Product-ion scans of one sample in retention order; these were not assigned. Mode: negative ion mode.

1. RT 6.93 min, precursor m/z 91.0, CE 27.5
strong (>30%): 91.0
medium (5-30%): 71.0
weak (<5%): 58.9 89.0

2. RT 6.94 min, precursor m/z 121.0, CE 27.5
strong (>30%): 121.0
weak (<5%): 76.9 92.9

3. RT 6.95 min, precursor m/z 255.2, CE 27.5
strong (>30%): 237.0
medium (5-30%): 210.4 211.1 219.1 236.1 237.9 245.8 246.8 255.1
weak (<5%): 228.2

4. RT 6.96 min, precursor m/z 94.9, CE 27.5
strong (>30%): 94.9
medium (5-30%): 93.8

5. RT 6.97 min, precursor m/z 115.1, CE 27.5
strong (>30%): 114.9
weak (<5%): 59.0 70.9 97.0

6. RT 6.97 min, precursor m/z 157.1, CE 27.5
strong (>30%): 157.0
medium (5-30%): 113.0 138.9
weak (<5%): 95.0 96.9 99.1 111.9 117.1 129.0

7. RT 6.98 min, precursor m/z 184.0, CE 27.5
strong (>30%): 89.1 139.1 165.0
medium (5-30%): 57.0 92.9 96.2 101.1 108.9 123.1 125.1 137.1 140.0 153.0 155.1 166.1
weak (<5%): 112.8 151.1

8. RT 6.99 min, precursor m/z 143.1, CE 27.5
strong (>30%): 143.0
weak (<5%): 81.0 97.1 99.0 100.0 103.1 115.0 125.0

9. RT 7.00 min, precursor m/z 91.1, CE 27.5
strong (>30%): 90.9
medium (5-30%): 71.0
weak (<5%): 58.9 89.1

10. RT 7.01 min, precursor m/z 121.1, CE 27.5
strong (>30%): 120.9
weak (<5%): 76.9 93.0

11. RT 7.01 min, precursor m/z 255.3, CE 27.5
strong (>30%): 236.9
medium (5-30%): 211.0 235.9 245.7 255.2
weak (<5%): 193.2

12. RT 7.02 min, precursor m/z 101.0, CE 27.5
strong (>30%): 100.9
weak (<5%): 57.0

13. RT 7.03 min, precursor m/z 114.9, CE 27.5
strong (>30%): 114.9
weak (<5%): 71.0 96.9

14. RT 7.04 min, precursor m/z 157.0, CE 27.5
strong (>30%): 157.0
medium (5-30%): 113.0 139.0
weak (<5%): 87.0 95.0 96.9 99.0 110.9 127.1

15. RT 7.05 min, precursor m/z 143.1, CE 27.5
strong (>30%): 143.2
medium (5-30%): 99.2 125.0
weak (<5%): 97.0 100.0 100.9 101.9 103.0 112.9

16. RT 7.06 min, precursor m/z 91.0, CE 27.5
strong (>30%): 90.9
medium (5-30%): 59.0 70.9
weak (<5%): 89.0

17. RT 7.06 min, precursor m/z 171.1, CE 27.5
strong (>30%): 171.0
medium (5-30%): 124.9 126.0 127.1 153.0
weak (<5%): 59.0 71.0 72.9 75.0 81.1 82.5 97.0 101.1 107.9 109.0 110.9 113.1 128.7 139.0 141.1 143.1 152.2 154.1 155.1

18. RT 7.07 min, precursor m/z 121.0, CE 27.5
strong (>30%): 120.9
weak (<5%): 77.0 92.9

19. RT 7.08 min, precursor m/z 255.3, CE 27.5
strong (>30%): 236.9 255.0
medium (5-30%): 235.6 238.0 246.0 246.9
weak (<5%): 211.2

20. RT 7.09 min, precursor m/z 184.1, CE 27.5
strong (>30%): 139.0 165.0
medium (5-30%): 57.1 89.0 93.0 97.0 100.9 108.9 112.9 121.1 127.1 139.9 141.0 155.0 166.0
weak (<5%): 86.9 91.9 125.0

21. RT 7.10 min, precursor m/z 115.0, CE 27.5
strong (>30%): 115.1
weak (<5%): 71.0 96.9

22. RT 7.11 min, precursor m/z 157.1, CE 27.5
strong (>30%): 157.1
medium (5-30%): 113.0 139.1
weak (<5%): 83.0 101.0 110.9 112.0 114.0 127.0 129.0

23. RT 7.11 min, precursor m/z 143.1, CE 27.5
strong (>30%): 143.0
medium (5-30%): 125.1
weak (<5%): 81.0 97.0 97.9 99.1 113.2 115.0

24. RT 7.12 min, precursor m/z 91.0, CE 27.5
strong (>30%): 91.0
medium (5-30%): 71.0
weak (<5%): 59.0 88.9

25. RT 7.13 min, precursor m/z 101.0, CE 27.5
strong (>30%): 101.0
weak (<5%): 56.9

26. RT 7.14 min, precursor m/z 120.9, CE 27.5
strong (>30%): 121.0
weak (<5%): 76.9 93.0

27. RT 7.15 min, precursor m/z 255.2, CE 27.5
strong (>30%): 236.9 255.0
medium (5-30%): 167.2 211.1 233.0 238.1
weak (<5%): 193.2 197.0 239.3

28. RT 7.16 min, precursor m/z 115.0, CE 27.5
strong (>30%): 115.0
weak (<5%): 71.1 97.0

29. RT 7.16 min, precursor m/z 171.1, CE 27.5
strong (>30%): 171.1
medium (5-30%): 125.0 126.5 127.1 153.0
weak (<5%): 96.7 101.0 106.0 109.0 110.1 111.0 113.1 124.1 128.9 141.2 142.9 153.9

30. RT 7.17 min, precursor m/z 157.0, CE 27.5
strong (>30%): 157.1
medium (5-30%): 113.0
weak (<5%): 73.1 110.9 112.0 139.1

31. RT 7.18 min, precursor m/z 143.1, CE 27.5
strong (>30%): 143.0
weak (<5%): 97.0 98.0 99.0 100.0 114.0 124.8

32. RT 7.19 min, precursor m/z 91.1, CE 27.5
strong (>30%): 90.9
medium (5-30%): 58.9 70.9
weak (<5%): 89.0

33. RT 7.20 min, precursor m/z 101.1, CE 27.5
strong (>30%): 100.9
weak (<5%): 57.0 74.9

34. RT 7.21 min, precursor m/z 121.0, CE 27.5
strong (>30%): 121.0
weak (<5%): 77.1

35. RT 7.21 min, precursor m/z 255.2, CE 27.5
strong (>30%): 236.9
medium (5-30%): 183.0 211.1 214.1 235.9 238.1 238.9 245.0 245.7 247.0 255.4
weak (<5%): 232.9

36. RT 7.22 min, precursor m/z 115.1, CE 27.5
strong (>30%): 115.0
weak (<5%): 70.9 97.0

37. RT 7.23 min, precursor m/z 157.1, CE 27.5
strong (>30%): 157.1
medium (5-30%): 139.0
weak (<5%): 95.0 111.0 113.0 128.2

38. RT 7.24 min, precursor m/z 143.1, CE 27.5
strong (>30%): 143.0
medium (5-30%): 125.0
weak (<5%): 59.0 84.9 97.9 99.0 120.0

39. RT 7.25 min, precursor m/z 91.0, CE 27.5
strong (>30%): 90.9
medium (5-30%): 59.0 71.0
weak (<5%): 89.0

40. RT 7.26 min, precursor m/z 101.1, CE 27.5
strong (>30%): 100.9
weak (<5%): 56.8 73.1

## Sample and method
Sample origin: Rattus norvegicus
MS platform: Thermo Q Exactive Orbitrap
This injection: method: negative mode, reversed phase C18-PFP; material: brain tissue; chromatography: Reversed phase; ACE Excel 2 C18-PFP (100 x 2.1mm, 2um)
Data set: Cocaine administration and withdrawal
Repository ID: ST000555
